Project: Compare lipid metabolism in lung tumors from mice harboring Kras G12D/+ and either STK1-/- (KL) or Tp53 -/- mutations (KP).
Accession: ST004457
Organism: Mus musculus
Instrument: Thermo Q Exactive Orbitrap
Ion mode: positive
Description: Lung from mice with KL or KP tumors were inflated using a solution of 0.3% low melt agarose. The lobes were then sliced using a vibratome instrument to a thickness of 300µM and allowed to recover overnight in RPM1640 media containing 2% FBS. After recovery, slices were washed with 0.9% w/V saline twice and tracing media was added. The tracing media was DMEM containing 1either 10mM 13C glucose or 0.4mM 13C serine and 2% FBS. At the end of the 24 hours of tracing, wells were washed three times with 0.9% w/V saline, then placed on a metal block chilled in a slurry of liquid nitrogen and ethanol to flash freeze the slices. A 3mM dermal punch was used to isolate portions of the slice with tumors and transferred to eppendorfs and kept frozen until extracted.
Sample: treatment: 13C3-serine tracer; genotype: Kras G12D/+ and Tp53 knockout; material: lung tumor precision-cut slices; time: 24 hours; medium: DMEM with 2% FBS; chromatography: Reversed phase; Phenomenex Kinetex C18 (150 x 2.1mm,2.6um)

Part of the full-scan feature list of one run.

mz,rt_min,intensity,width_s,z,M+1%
835.174,14.07,8.0e5,5,-,-
534.827,14.08,1.2e6,6,-,-
829.715,14.08,1.1e6,8,1,67
622.577,14.08,9.7e5,6,1,51
853.654,14.09,3.1e6,8,1,50
1652.375,14.09,8.6e5,6,1,118
1641.883,14.09,6.0e5,4,1,102
1242.520,14.09,5.8e5,4,-,-
1245.530,14.09,5.6e5,4,-,-
799.668,14.09,1.2e6,9,-,-
838.631,14.09,9.5e5,8,-,-
654.639,14.09,7.9e5,7,-,-
1656.408,14.10,4.8e6,5,1,96
1067.644,14.11,2.9e6,11,1,73
808.622,14.11,9.3e5,6,-,-
876.659,14.11,8.2e5,14,-,-
826.667,14.11,7.8e5,11,-,-
880.677,14.12,1.1e6,8,1,61
1459.288,14.12,5.7e5,5,1,109
1004.789,14.14,1.1e6,8,1,61
877.663,14.14,7.4e5,7,-,-
644.595,14.15,3.8e6,6,1,44
586.592,14.15,1.0e6,5,-,-
587.595,14.15,6.3e5,3,-,-
863.697,14.16,5.8e6,9,1,45
893.732,14.16,1.5e6,11,-,-
1244.220,14.16,1.2e6,4,1,79
1266.201,14.16,8.5e5,4,1,65
681.660,14.16,7.5e5,4,-,-
660.569,14.16,6.6e5,3,-,-
835.794,14.17,1.3e6,34,1,38
666.594,14.17,1.1e6,6,-,-
834.637,14.17,6.5e5,5,1,45
876.683,14.17,5.8e5,12,1,89
647.561,14.18,1.3e6,6,-,-
679.430,14.18,8.8e5,4,1,38
549.488,14.19,6.0e5,13,-,-
1270.235,14.20,2.2e6,5,1,90
906.260,14.20,1.8e6,5,1,82
669.543,14.20,6.2e5,6,-,-
1078.804,14.20,5.8e5,5,-,-
818.663,14.21,5.8e6,9,1,49
654.666,14.21,2.7e6,9,-,-
677.654,14.21,2.1e6,5,1,35
636.655,14.21,1.8e6,5,-,-
1303.294,14.21,1.6e6,5,1,99
1292.217,14.21,1.5e6,6,1,91
943.749,14.21,1.2e6,18,-,-
1325.276,14.21,1.2e6,6,-,-
1300.263,14.21,1.1e6,4,-,-
894.737,14.21,1.1e6,10,-,-
940.738,14.21,1.0e6,18,-,-
856.678,14.21,7.4e5,9,1,54
1327.283,14.21,6.6e5,4,-,-
1485.307,14.21,5.7e5,13,1,74
828.684,14.22,1.2e6,17,-,-
570.545,14.23,5.8e6,6,1,37
686.585,14.23,3.1e6,6,1,43
707.677,14.23,2.9e6,13,1,51
890.722,14.23,1.4e6,14,1,69
1531.394,14.23,9.9e5,13,1,107
810.638,14.23,6.7e5,7,-,-
576.505,14.23,6.4e5,6,-,-
553.519,14.23,4.2e6,6,1,35
622.578,14.23,4.0e6,7,1,44
612.608,14.23,3.5e6,7,1,50
1326.280,14.23,9.8e5,5,-,-
706.681,14.23,6.1e5,4,-,-
575.502,14.25,1.5e6,13,-,-
829.687,14.25,8.2e5,12,-,-
941.742,14.26,7.8e5,17,-,-
864.728,14.26,7.7e5,5,1,63
922.770,14.27,1.4e6,8,1,50
582.544,14.27,6.8e5,12,-,-
817.722,14.28,4.5e6,4,1,28
652.659,14.28,2.2e6,5,-,-
653.663,14.28,1.7e6,5,-,-
781.742,14.28,8.3e5,11,-,-
1533.401,14.29,7.3e5,15,-,-
777.729,14.30,9.3e5,12,-,-
775.722,14.30,9.2e5,10,-,-
899.746,14.30,8.6e5,20,-,-
938.852,14.30,5.6e5,30,1,87
619.527,14.30,5.5e6,5,1,38
770.705,14.30,3.1e6,12,-,-
597.545,14.30,2.6e6,6,1,44
836.695,14.30,1.7e6,6,1,77
852.684,14.30,1.7e6,8,-,-
858.738,14.31,3.7e6,6,1,57
834.790,14.31,2.2e6,34,-,-
1267.149,14.31,1.1e6,6,1,88
779.735,14.31,9.8e5,9,1,51
778.731,14.31,8.3e5,6,-,-
696.686,14.31,7.1e5,5,-,-
652.587,14.32,6.5e5,7,-,-
933.787,14.32,6.1e5,13,-,-
769.702,14.33,6.2e6,11,-,-
766.692,14.33,3.1e6,16,1,51
771.708,14.33,1.4e6,11,1,48
853.688,14.33,9.7e5,8,-,-
